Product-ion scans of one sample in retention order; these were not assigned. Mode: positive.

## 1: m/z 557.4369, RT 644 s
strong (>30%): 557.4398
medium (5-30%): 162.0809 284.2982 346.8145 354.2466 399.3109 554.5551 555.3693
weak (<5%): 240.9579 283.2626 342.0847 467.3976 517.3586 555.5560

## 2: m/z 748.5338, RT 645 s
strong (>30%): 184.0751 748.5311
medium (5-30%): 184.8827 185.0778 325.2751 339.2877 359.2554 466.2989 564.5452 716.5547 745.5017 745.6123 746.5638 746.6027

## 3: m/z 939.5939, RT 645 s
strong (>30%): 939.5954
weak (<5%): 415.1827 416.1758 472.2365 473.2376 527.3005 565.2322 583.3718 639.4243 732.4009 935.5567 935.6365 936.6349 937.6219

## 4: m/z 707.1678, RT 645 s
strong (>30%): 707.1688
medium (5-30%): 149.0441 184.0714 287.0041 297.0846 299.0622 300.0649 357.0642 371.0994 372.1006 373.1013 445.1195 447.1170
weak (<5%): 362.0254

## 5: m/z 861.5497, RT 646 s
strong (>30%): 415.1765 471.2367 472.2394 527.2990 528.3077 637.3032 693.3640 749.4262 861.5528
medium (5-30%): 163.1119 563.2255 694.3651 750.4278 858.5401

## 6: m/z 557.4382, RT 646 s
strong (>30%): 557.4414
medium (5-30%): 211.0514 311.2929 554.5480 555.3685 555.5492
weak (<5%): 95.0853 136.0612 162.0766 193.0122 284.2960 400.3103 490.3042 539.4124

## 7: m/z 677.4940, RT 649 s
strong (>30%): 677.4955
medium (5-30%): 674.4566 675.4612
weak (<5%): 151.0758 186.0869 199.0936 237.0774 287.2034 294.1266 335.2162 359.2454 391.2927 674.6354 675.6432

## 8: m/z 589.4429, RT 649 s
strong (>30%): 589.4438
medium (5-30%): 156.0745 173.0757 177.0571 177.0921 193.0515 213.0769 421.2533 479.2578 533.3697
weak (<5%): 211.0618 269.1396 399.2711 480.2549

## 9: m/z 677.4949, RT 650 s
strong (>30%): 677.4961
medium (5-30%): 674.4583 675.4672
weak (<5%): 142.0621 195.0953 293.1725 294.1343 335.2224 336.2252 361.2334 417.2953 421.2607 533.3941 675.6506

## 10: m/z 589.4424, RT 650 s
strong (>30%): 589.4434
medium (5-30%): 391.2181 419.2365 479.2589
weak (<5%): 149.0585 156.0770 177.0881 186.0829 211.0588 213.0722 310.3069 361.2043 399.2667 533.3787

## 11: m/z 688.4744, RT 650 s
strong (>30%): 205.0867 233.0808 251.0922 269.1012 688.4745
medium (5-30%): 187.0751 223.0966 252.0928 325.1641 407.1678 519.2914 579.3156 631.4176 686.4577

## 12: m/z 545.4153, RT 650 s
strong (>30%): 545.4163
weak (<5%): 105.0678 203.1493 293.1340 347.1949 407.7486 419.2785 503.8583 542.4383

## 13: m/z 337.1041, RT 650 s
strong (>30%): 337.1060
medium (5-30%): 168.8707 178.1808 254.2458 280.2608 282.2847 321.0172 321.3207 322.3170 335.1793 335.2948

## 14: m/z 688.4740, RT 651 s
strong (>30%): 205.0856 233.0806 251.0923 269.1020 519.2936 631.4185 688.4744
medium (5-30%): 187.0759 215.0728 252.0962 325.1636 576.3492 632.4200 686.4562

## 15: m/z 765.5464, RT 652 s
strong (>30%): 184.0733 765.5487
medium (5-30%): 104.1039 288.1590 334.1693 352.1727 425.2197 577.5510 627.5367 761.5803 762.5751 762.6147 763.5615 763.6270

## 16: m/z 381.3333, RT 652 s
strong (>30%): 381.3342
weak (<5%): 159.1144 184.0755 340.7847 343.0905 362.3326 365.3282 379.1863 379.3237

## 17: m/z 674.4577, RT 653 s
strong (>30%): 293.1681 672.5386 674.4617
medium (5-30%): 133.0849 237.1146 250.1491 270.0999 291.2249 294.1297 335.2170 421.2605 654.6239 655.5217 671.5493

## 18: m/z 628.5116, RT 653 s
strong (>30%): 124.9978 134.1054 142.0551 175.1095 217.1712 311.3196 349.2737 432.2371 485.3499 611.4809 625.4058 625.4932 626.5775 628.5195

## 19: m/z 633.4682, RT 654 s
strong (>30%): 633.4692
weak (<5%): 142.0585 170.0878 171.0619 186.0855 200.1035 201.1036 259.1155 280.2592 507.3296 616.5930 630.5018 631.4208 631.5820

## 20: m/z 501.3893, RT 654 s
strong (>30%): 501.3905
medium (5-30%): 109.1037 167.0358 241.1028 243.1186 249.1068 315.1788 326.0132 335.2125 375.2480 499.3791
weak (<5%): 353.2278

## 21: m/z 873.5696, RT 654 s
strong (>30%): 326.1718 354.1726 390.1866 619.4304 813.5609 873.5567
medium (5-30%): 184.0776 266.2325 281.1504 323.2254 532.2828 700.3963 812.5216 814.5397

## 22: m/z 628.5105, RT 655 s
strong (>30%): 121.0649 161.1030 485.3463 486.3506 544.3690 583.4150 611.4850 626.4520 626.5773 628.5198
medium (5-30%): 134.0866 165.0927 359.2011 516.3622

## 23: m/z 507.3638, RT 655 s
strong (>30%): 507.3670
medium (5-30%): 145.1102 363.7111 439.1953 471.4341 485.8205 505.3016 505.3488
weak (<5%): 306.8171 318.7930 503.8110

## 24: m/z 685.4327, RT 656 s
strong (>30%): 244.1367 251.0917 308.1509 516.3293 576.3453 628.4548 685.4396
medium (5-30%): 262.1421 290.1384 404.2056 433.2466 574.3314 629.4568 683.4999

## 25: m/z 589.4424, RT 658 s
strong (>30%): 589.4435
weak (<5%): 111.0422 156.0758 235.0971 250.1768 327.3434 337.1783 463.3051 464.3036 587.3803 587.4278 587.4691 587.5587 587.8904

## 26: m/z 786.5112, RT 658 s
strong (>30%): 346.1664 786.5132
medium (5-30%): 282.1521 300.1606 301.1606 318.1725 328.1544 347.1667 364.1744 554.3428 614.3652 666.4781 726.4925 727.5111

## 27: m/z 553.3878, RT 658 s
strong (>30%): 553.3905
medium (5-30%): 109.0996 184.0694 443.1391 485.8069 550.6296 551.3519
weak (<5%): 250.2468 278.2967 296.2672 314.2463 550.5400 551.5228 551.6464

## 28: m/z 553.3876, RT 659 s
strong (>30%): 553.3918
medium (5-30%): 550.6371 551.3742 551.6317
weak (<5%): 171.1765 247.0715 262.2488 280.2768 311.2977

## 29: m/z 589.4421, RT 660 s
strong (>30%): 589.4429
medium (5-30%): 156.0765
weak (<5%): 165.0554 173.0080 180.1057 199.0875 208.1321 209.0843 250.1723 276.2552 463.2830 572.5192 587.4049 587.5473

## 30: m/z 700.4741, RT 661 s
strong (>30%): 320.1510 700.4783
medium (5-30%): 228.1396 246.1504 256.1363 274.1475 292.1537 302.1382 321.1527 528.3281 529.3297 588.3525 640.4541 641.4524

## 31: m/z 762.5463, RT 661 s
strong (>30%): 762.5504
medium (5-30%): 184.0757 334.2733 346.1644 535.3243 647.4454 648.4561 759.5737 760.5753
weak (<5%): 318.1711 364.1836 420.2392 421.2389 494.3148

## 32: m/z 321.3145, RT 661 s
strong (>30%): 321.3157
medium (5-30%): 177.1678 179.1782 303.3010 304.3000 319.2178 319.2990

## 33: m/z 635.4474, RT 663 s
strong (>30%): 633.4386 635.4484
medium (5-30%): 157.0848 206.2369 308.3339 380.1907 409.1791 411.2053 521.3167 523.3194 524.3364 616.6097 632.4421 632.5142

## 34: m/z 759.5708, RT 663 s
strong (>30%): 184.0742 647.4504 759.5760
medium (5-30%): 185.0782 254.1965 303.2217 334.2707 339.2814 446.4065 535.3202 536.3324 648.4560 757.5750 757.6246

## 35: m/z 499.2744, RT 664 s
strong (>30%): 109.0643 181.0498 199.0601 255.1245 499.2746
medium (5-30%): 110.0726 125.0569 136.0494 137.0575 153.0576 154.0620 456.3076 496.3437 497.3566

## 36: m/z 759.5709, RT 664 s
strong (>30%): 759.5726
medium (5-30%): 184.0740 265.9632 285.1411 334.2690 494.3126 519.3634 536.3310 582.4916 647.4464 648.4504 649.4496 757.4794 757.6052

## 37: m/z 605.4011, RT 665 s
strong (>30%): 603.4619 605.4036
medium (5-30%): 147.1008 147.1201 207.0678 225.0773 226.0844 279.1948 432.8170 433.2579 490.3117 492.3232 602.4438 602.5636

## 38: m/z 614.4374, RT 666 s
strong (>30%): 614.4387
medium (5-30%): 372.1764 390.1892 502.3152 612.5842
weak (<5%): 121.0647 139.1100 179.0395 239.0636 239.0942 322.1394 428.2406 481.3376 503.3144

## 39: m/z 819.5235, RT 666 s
strong (>30%): 184.0739 819.5210
medium (5-30%): 185.0768 207.9970 277.1084 323.1121 431.2585 519.3663 644.4219 700.4863 759.5098 816.5739 817.5711 817.7184

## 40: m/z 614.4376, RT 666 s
strong (>30%): 614.4399
medium (5-30%): 390.1894 502.3141 503.3185
weak (<5%): 239.0565 239.0936 320.1510 372.1783 391.1902 392.1956 428.2394 504.3161 558.3719 611.8890

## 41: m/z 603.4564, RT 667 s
strong (>30%): 603.4581
medium (5-30%): 160.0875 161.0704 178.0830 225.0806 291.1866 295.1859 331.7297 360.1702 411.2710 433.2497 455.3431 490.3123 601.4426

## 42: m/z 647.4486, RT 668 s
strong (>30%): 647.4515
medium (5-30%): 423.1985 535.3246 536.3260
weak (<5%): 293.0679 311.0755 405.1866 424.1990 517.3126 518.3283 537.3287 630.6174 645.4926 645.5460

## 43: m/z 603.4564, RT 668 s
strong (>30%): 603.4592
medium (5-30%): 186.0915 207.0694 225.0803 322.3124 323.2649 433.2604 440.3843 517.3408 521.5834 600.4199 600.5808 601.4583
weak (<5%): 600.4836

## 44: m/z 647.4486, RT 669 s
strong (>30%): 535.3245 647.4508
medium (5-30%): 423.2031 536.3301
weak (<5%): 133.1025 362.2063 405.1895 406.1900 424.2017 517.3112 518.3141 537.3295 630.6159 645.4865

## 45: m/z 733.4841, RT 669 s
strong (>30%): 733.4847
medium (5-30%): 184.0705 207.1017 253.0742 279.0867 449.2059 561.3375 562.3414 621.3571 673.4668 674.4590 730.5228 731.5729
weak (<5%): 450.2115

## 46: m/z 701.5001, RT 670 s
strong (>30%): 701.5061
medium (5-30%): 184.0736 228.1378 257.1480 274.1445 375.1855 459.3191 460.3230 528.3419 588.3548 589.3837 640.4576 641.4548 699.6467

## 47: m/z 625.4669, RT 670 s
strong (>30%): 181.0498 253.0706 271.0818
medium (5-30%): 161.0582 163.0742 181.0863 207.0652 209.0824 235.0582 236.0575 272.0883 383.2116 495.3263 622.4322

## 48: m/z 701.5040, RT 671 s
strong (>30%): 701.5061
medium (5-30%): 256.1367 274.1469 337.1014 387.2041 431.2490 446.2970 459.3207 460.3234 467.2851 528.3283 589.3793 698.5223 699.5101

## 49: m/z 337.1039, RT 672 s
strong (>30%): 337.1043
medium (5-30%): 153.0450 163.1525 206.1532 224.1268 293.1692 303.3043 321.3239 335.1751 335.1902 335.2917 335.3321
weak (<5%): 317.2813

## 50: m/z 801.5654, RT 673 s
strong (>30%): 801.5648
medium (5-30%): 184.0720 241.0825 293.1673 311.1124 315.1542 323.1127 351.1032 374.1737 410.7459 630.3951 745.4809 797.6127 799.5446

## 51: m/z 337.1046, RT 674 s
strong (>30%): 335.3301 337.1055
medium (5-30%): 335.1833
weak (<5%): 195.1784 293.1716 321.1805 321.3143 335.1251 335.2910

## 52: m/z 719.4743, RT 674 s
strong (>30%): 719.4729
medium (5-30%): 121.1017 184.0737 199.1704 210.0746 279.1302 281.1018 372.2174 373.2194 412.2306 496.2740 507.3524 660.9995 716.5095

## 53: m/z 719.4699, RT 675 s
strong (>30%): 719.4684
medium (5-30%): 184.0746 219.0635 265.0653 274.2597 335.2195 477.1945 544.5110 577.5701 607.3420 609.3581 665.4760 716.4434 717.4967

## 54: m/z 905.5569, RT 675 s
strong (>30%): 902.5918 903.5982 905.5621
medium (5-30%): 263.1244 309.1343 342.1709 349.1296 350.1361 367.1353 406.1771 423.2047 842.5726 843.5969 845.5493

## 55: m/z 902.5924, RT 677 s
strong (>30%): 900.5939 902.5960
medium (5-30%): 321.1334 331.1179 349.1310 388.1692 406.1774 730.4527 731.4510 840.5742 843.5731 845.5311 899.5859 900.7598

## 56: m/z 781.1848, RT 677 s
strong (>30%): 781.1866
medium (5-30%): 168.0810 184.0731 223.0618 224.0665 281.0552 337.1009 355.0668 357.0691 361.0185 371.0990 372.0997 373.1003 778.5729

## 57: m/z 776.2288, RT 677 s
strong (>30%): 184.0723 223.0606 299.0590 355.0707 371.0997 776.2347
medium (5-30%): 281.0503 285.0078 297.0885 300.0602 341.0149 356.0686 359.0285 429.0887

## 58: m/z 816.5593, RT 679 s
strong (>30%): 184.0705 277.1049 305.1005 323.1116 813.5567 814.5455 816.5567
medium (5-30%): 287.0931 305.1417 398.1863 656.6245 754.5332 759.4991 761.5180

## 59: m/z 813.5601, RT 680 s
strong (>30%): 184.0748 259.0951 305.0991 323.1157 641.4081 753.5341 754.5423 756.5424 813.5564
medium (5-30%): 590.8323 644.4909 645.4032 701.4460 810.5867

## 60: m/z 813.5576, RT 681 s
strong (>30%): 184.0742 305.1036 323.1102 362.1530 753.5330 754.5355 756.5416 757.5337 759.4908 813.5549
medium (5-30%): 259.0959 324.1210 344.1509 644.4129

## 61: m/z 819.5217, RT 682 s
strong (>30%): 323.1136 816.5628 819.5244
medium (5-30%): 184.0734 259.0975 277.1069 283.1176 287.0925 293.1705 305.1026 324.1163 759.5007 760.5000 817.5657

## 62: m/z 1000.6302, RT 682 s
strong (>30%): 1000.6342
medium (5-30%): 398.1959 399.2002 404.2077 405.2149 426.1811 427.1968 444.2003 500.2608 501.2447 940.6190 941.6236 942.6062 997.7789

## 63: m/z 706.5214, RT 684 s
strong (>30%): 706.5267
medium (5-30%): 262.1477 280.1557 306.1398 324.1499 370.1547 436.2695 438.2859 482.2735 594.3992 595.4048 702.5174 703.5177 704.5117

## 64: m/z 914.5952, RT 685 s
strong (>30%): 914.5956
medium (5-30%): 233.0826 326.1749 332.1886 354.1705 372.1783 382.1639 400.1741 418.1867 742.4651 802.4687 854.5764 855.5748 911.6314

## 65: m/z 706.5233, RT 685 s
strong (>30%): 706.5239
medium (5-30%): 240.1615 272.8474 306.1413 326.1577 334.1267 352.1461 409.2143 436.2649 482.2762 483.2734 594.3932 595.4058 703.4938

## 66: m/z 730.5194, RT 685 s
strong (>30%): 207.1011 235.0996 279.0866 280.0887 297.0966 561.3397 621.3631 673.4653 730.5245
medium (5-30%): 233.0835 251.0933 353.1583 618.3972 728.5104

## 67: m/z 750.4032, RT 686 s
strong (>30%): 709.3792 710.3820 711.3804 748.5325
medium (5-30%): 688.5100 689.5106 712.3807 747.4825
weak (<5%): 442.2683 636.4228 693.3478 694.3591 695.3424 747.5175

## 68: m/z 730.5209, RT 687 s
strong (>30%): 235.0974 279.0861 561.3382 673.4597 674.4665 730.5219
medium (5-30%): 207.1025 233.0811 251.0914 261.0742 297.0966 562.3406 621.3604 728.5148

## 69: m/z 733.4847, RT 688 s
strong (>30%): 279.0873 733.4863
medium (5-30%): 207.1023 233.0822 251.0915 261.0774 297.0971 449.2146 561.3384 621.3589 673.4639 674.4690 730.5219 731.5244

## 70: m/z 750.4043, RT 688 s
strong (>30%): 709.3801 710.3828 711.3793
medium (5-30%): 712.3811 748.5314
weak (<5%): 228.0877 693.3489 713.3812

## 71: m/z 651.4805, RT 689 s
strong (>30%): 378.2269 648.4800 648.6246 649.4824
medium (5-30%): 190.1215 226.1254 245.1174 286.1418 287.1508 304.1581 305.1522 322.1649 462.2782 649.6287

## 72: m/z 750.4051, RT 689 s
strong (>30%): 709.3817 710.3854 711.3820
medium (5-30%): 712.3843 748.5337
weak (<5%): 693.3485 713.3895

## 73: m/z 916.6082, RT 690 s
strong (>30%): 914.5981 916.6127
medium (5-30%): 326.1744 332.1868 360.1801 378.1941 381.1566 400.1754 418.1881 854.5837 855.5854 856.5905 857.5969 858.5848

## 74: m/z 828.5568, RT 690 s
strong (>30%): 828.5584
medium (5-30%): 260.1687 288.1617 328.1548 334.1639 356.1489 374.1588 375.1674 657.4191 658.4285 718.4430 768.5437 769.5461 770.5501

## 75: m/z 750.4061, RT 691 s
strong (>30%): 709.3829 710.3853 711.3828
medium (5-30%): 712.3845
weak (<5%): 693.3494 713.3867

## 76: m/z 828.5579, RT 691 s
strong (>30%): 828.5593
medium (5-30%): 288.1587 295.1193 332.1460 334.1682 356.1485 374.1610 392.1734 656.4108 658.4188 768.5352 769.5448 770.5589 771.5581

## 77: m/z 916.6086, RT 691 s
strong (>30%): 914.5940 916.6130
medium (5-30%): 314.1774 354.1709 360.1805 372.1885 379.2019 418.1828 742.4399 854.5726 855.5692 855.6127 856.5942 857.5957

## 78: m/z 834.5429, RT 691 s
strong (>30%): 295.1196 830.5789 831.5816 832.5827 834.5486
medium (5-30%): 249.1095 270.1555 277.1083 278.1163 296.1202 334.1677 335.1652 771.5513 774.5226

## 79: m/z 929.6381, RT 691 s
strong (>30%): 929.6400
medium (5-30%): 132.1735 217.1007 283.1604 332.1527 359.2388 398.2161 415.2902 566.9466 809.6102 810.5868 869.6248 870.6325 927.6058

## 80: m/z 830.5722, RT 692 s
strong (>30%): 828.5613 830.5742
medium (5-30%): 277.1067 295.1188 328.1544 334.1649 374.1579 656.4131 658.4261 718.4465 768.5342 769.5427 770.5529 771.5524

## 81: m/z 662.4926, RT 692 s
strong (>30%): 550.3768 662.4953
medium (5-30%): 313.1830 362.3391 420.3057 438.2489 439.2341 551.3768 553.3919 554.3853 643.6274 659.4509 660.6394 660.9789

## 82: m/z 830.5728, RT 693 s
strong (>30%): 828.5590 830.5732
medium (5-30%): 260.1631 277.1062 295.1177 306.1696 334.1648 335.1652 352.1751 658.4284 768.5339 769.5340 770.5520 771.5571

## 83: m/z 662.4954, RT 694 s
strong (>30%): 662.4938
medium (5-30%): 234.1489 305.8757 336.1762 420.3109 421.2990 438.2422 449.2863 540.3611 550.3634 551.3739 553.3851 601.4277 660.6270

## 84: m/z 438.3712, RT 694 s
strong (>30%): 294.2199 295.2235
medium (5-30%): 152.0671 223.1335 292.2017 406.3414 407.3502 435.2195
weak (<5%): 293.2121 438.3666

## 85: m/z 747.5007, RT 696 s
strong (>30%): 709.3823 710.3846
medium (5-30%): 711.3810 747.5013
weak (<5%): 251.0917 693.3480

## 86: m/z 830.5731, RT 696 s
strong (>30%): 830.5728
medium (5-30%): 242.1553 277.1098 288.1572 334.1635 658.4314 770.5502 771.5517 828.5629
weak (<5%): 286.1403 316.1562 335.1701 352.1765 718.4536

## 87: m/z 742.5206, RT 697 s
strong (>30%): 251.0918 742.5210
medium (5-30%): 205.0859 223.0977 233.0781 269.1033 463.2253 520.2875 572.3963 575.3575 630.3965 632.4121 633.4107 687.4847

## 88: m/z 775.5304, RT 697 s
strong (>30%): 775.5296
medium (5-30%): 147.1254 168.0767 174.0608 184.0759 307.0886 345.1606 473.0706 551.2766 663.4020 664.4570 772.6185 773.3515 773.4565

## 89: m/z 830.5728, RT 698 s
strong (>30%): 830.5747
medium (5-30%): 270.1480 272.1661 277.1087 288.1602 295.1191 316.1494 334.1640 352.1753 374.1628 768.5510 770.5502 771.5580 828.5619

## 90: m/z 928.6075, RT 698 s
strong (>30%): 928.6133
medium (5-30%): 326.1840 327.1790 344.1868 354.1593 372.1807 373.1844 390.1938 391.2014 756.4699 868.5923 869.6113 870.5946 925.6461

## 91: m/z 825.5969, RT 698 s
strong (>30%): 184.0752 334.1672 346.1662 350.1578 352.1727 768.5527 770.5496 771.5596 825.5910
medium (5-30%): 374.1626 478.3196 486.3557 596.3853 716.4322

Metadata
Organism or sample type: Tunicata
Instrument: Bruker Maxis qTOF
Preparation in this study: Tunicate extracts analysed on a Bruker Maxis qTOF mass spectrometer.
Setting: South Africa marine collection
Material: tunicate extract
Method: Bruker Maxis qTOF
Study: South African Tunicate Collection
